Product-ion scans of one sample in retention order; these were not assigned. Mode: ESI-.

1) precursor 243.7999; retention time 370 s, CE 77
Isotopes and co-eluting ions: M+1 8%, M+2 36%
[59.0142, 52],[61.9885, 999],[92.8727, 43],[170.8437, 41],[243.8021, 56]

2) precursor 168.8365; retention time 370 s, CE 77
[50.4243, 29],[58.8466, 30],[68.4124, 35],[73.9576, 31],[122.9298, 32],[168.8365, 999]

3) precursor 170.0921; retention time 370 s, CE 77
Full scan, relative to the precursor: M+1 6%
[72.0095, 268],[74.9002, 110],[80.9171, 237],[153.0652, 999],[170.0921, 480]

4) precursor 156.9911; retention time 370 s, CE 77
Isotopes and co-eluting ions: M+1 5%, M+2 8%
[55.3970, 58],[59.0139, 999],[100.5360, 63],[116.1520, 55],[121.2767, 53]

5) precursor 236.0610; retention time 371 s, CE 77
[59.0140, 999],[61.0433, 63],[130.1278, 83],[154.0575, 392]

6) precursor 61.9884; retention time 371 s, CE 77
[45.9935, 62],[61.9885, 999]

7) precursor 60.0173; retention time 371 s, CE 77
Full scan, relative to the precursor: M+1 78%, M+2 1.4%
[59.0140, 6],[60.0173, 999]

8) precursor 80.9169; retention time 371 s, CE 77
[60.8342, 30],[80.9170, 999]

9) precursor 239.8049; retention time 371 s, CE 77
[59.1113, 67],[61.9885, 999],[75.6899, 70],[76.0213, 72],[80.8263, 79],[228.3330, 76]

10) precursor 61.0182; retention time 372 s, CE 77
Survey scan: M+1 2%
[61.0182, 999]

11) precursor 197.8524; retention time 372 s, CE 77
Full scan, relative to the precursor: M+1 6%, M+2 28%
[61.9885, 999],[63.8936, 22],[90.0019, 21],[95.1058, 21],[132.9385, 24],[179.9786, 22]

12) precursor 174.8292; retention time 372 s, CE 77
[59.0138, 86],[67.0091, 62],[85.0763, 74],[108.0102, 77],[174.8288, 999]

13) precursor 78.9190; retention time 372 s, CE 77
[42.9597, 38],[51.1576, 42],[52.1495, 36],[52.4732, 44],[53.6941, 38],[58.8440, 40],[78.9191, 999]

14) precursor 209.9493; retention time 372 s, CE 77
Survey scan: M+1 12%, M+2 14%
[61.9885, 999],[109.8420, 58],[130.9167, 53],[179.1849, 57],[209.9489, 99]

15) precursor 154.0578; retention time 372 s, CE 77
[47.9995, 999],[105.0509, 24],[154.0579, 56]

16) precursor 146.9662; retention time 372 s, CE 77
[45.9935, 39],[61.9885, 999]

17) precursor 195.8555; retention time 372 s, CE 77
[61.9885, 999],[67.7307, 26],[67.9763, 25],[119.4060, 29],[154.4400, 30],[195.8526, 26]

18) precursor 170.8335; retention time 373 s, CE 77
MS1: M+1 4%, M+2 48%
[59.0337, 16],[62.0078, 15],[89.0245, 50],[94.1270, 17],[129.0046, 29],[170.8335, 999]

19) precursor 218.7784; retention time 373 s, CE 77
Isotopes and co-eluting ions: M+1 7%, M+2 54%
[78.9190, 414],[80.9169, 999],[88.0410, 66],[147.0857, 55],[218.7784, 373]

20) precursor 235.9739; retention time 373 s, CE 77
[56.2685, 84],[59.0139, 999],[63.1918, 80],[150.7131, 80],[154.0580, 672]

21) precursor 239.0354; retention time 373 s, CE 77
[61.9885, 999],[81.0593, 40],[158.8752, 45],[197.2444, 42]

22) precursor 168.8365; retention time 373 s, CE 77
[40.2413, 24],[54.1264, 19],[62.6258, 21],[140.8924, 24],[168.8365, 999]

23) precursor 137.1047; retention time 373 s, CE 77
[79.0756, 14],[94.9809, 15],[137.1048, 999]

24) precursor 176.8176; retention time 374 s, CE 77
[41.4286, 168],[78.9191, 720],[85.8149, 146],[135.7894, 159],[176.8185, 999]

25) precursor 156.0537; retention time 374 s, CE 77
[47.9996, 52],[49.9954, 999],[97.9786, 35],[112.0747, 38]

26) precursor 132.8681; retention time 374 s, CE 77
[42.9997, 26],[57.0347, 27],[95.0864, 25],[132.8681, 999]

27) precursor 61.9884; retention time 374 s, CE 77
[45.9935, 72],[61.9885, 999]

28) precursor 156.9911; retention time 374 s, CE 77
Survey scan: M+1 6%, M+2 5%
[46.9677, 70],[59.0139, 999],[66.2298, 67],[83.0814, 80],[140.2183, 71]

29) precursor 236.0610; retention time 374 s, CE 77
[51.5295, 70],[59.0139, 999],[62.0976, 74],[94.2469, 71],[108.7826, 78],[154.0579, 481]

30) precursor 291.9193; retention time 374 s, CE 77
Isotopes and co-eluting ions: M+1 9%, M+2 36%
[70.9869, 136],[154.0582, 515],[178.8785, 132],[253.9455, 547],[255.9417, 999],[291.9199, 257]

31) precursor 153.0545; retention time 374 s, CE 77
[46.9962, 175],[47.9995, 999],[104.0575, 24],[137.9071, 24]

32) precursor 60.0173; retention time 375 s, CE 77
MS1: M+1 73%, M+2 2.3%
[60.0173, 999]

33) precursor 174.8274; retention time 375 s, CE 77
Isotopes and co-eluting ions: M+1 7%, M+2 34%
[46.9064, 54],[57.9498, 60],[65.0856, 45],[174.8288, 999]

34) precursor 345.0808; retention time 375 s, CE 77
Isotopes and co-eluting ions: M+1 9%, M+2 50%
[60.0889, 179],[61.9884, 999],[84.9859, 171],[192.0117, 157],[300.3218, 185]

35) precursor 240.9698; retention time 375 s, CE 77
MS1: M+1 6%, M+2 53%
[59.0140, 999],[61.9885, 76],[124.8719, 72]

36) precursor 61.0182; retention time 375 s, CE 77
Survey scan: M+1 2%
[61.0182, 999]

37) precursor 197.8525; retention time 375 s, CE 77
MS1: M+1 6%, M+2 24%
[45.9936, 27],[61.9885, 999],[197.8525, 20]

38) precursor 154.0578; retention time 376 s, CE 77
[47.9995, 999],[105.0512, 21],[154.0578, 49]

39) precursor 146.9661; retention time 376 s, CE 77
[45.9936, 45],[61.9885, 999]

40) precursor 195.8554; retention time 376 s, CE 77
[45.9935, 54],[60.9948, 25],[61.9885, 999],[65.7725, 26],[85.6482, 22],[127.2468, 22],[129.6615, 21],[155.7832, 20]

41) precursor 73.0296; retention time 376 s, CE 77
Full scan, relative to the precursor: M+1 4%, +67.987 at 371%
[45.5818, 47],[73.0297, 999]

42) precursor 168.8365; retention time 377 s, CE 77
[43.6541, 17],[46.8918, 21],[51.1162, 18],[111.5738, 19],[168.8366, 999]

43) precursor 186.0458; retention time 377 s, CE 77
[44.8909, 304],[60.7831, 307],[67.1437, 283],[69.4431, 268],[101.5179, 320],[114.0251, 999],[114.2222, 340],[115.6142, 283],[186.0463, 982]

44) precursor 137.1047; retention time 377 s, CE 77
[88.7414, 16],[92.7796, 15],[128.4465, 19],[137.1048, 999]

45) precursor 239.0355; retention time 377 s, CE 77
[61.9885, 999],[89.2235, 40],[93.4400, 34],[108.6192, 38],[125.8607, 34]

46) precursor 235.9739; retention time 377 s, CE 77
[59.0139, 999],[96.6132, 90],[154.0582, 581]

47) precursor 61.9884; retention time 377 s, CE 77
[45.9935, 65],[61.9885, 999]

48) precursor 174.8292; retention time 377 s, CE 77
[48.1704, 44],[73.1799, 43],[79.6408, 46],[133.7899, 53],[174.8289, 999]

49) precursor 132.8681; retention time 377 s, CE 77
[42.9997, 26],[61.6982, 17],[62.6325, 15],[68.7844, 18],[132.8682, 999]

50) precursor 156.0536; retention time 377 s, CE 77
[47.9996, 90],[49.9953, 999],[56.6591, 36],[84.9163, 31],[95.4823, 39],[115.5238, 35]

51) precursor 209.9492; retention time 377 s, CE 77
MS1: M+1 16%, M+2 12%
[47.4902, 44],[61.9884, 999],[93.4920, 52],[147.2670, 57],[209.9488, 112]

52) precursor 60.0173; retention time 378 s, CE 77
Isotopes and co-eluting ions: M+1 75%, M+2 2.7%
[60.0173, 999]

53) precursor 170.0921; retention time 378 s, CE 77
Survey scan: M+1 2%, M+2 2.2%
[45.9202, 126],[72.0093, 720],[153.0652, 999],[170.0916, 701]

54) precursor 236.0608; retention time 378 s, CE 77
[59.0139, 999],[69.3966, 87],[154.0579, 660]

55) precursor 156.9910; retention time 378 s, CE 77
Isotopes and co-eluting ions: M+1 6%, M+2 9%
[58.9508, 57],[59.0139, 999]

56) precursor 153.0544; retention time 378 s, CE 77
[40.5169, 31],[46.9963, 209],[47.9995, 999],[49.6170, 33],[77.8340, 31]

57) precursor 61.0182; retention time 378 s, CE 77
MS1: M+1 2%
[61.0182, 999]

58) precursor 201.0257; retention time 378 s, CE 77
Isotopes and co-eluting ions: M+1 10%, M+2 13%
[59.0139, 999],[61.9885, 29],[157.0361, 75],[201.0252, 47]

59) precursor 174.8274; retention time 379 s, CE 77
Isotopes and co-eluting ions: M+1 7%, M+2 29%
[57.8875, 42],[159.9802, 48],[174.8286, 999]

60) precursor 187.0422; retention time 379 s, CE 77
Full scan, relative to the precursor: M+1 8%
[42.9998, 391],[59.0140, 163],[115.0209, 899],[159.0153, 193],[187.0419, 999]

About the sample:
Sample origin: Escherichia coli
Acquired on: Thermo Orbitrap Exploris 240
Dose: 4x MIC
Strain: clinical isolate
Material: bacterial cell pellet
Time: 0 h
Study: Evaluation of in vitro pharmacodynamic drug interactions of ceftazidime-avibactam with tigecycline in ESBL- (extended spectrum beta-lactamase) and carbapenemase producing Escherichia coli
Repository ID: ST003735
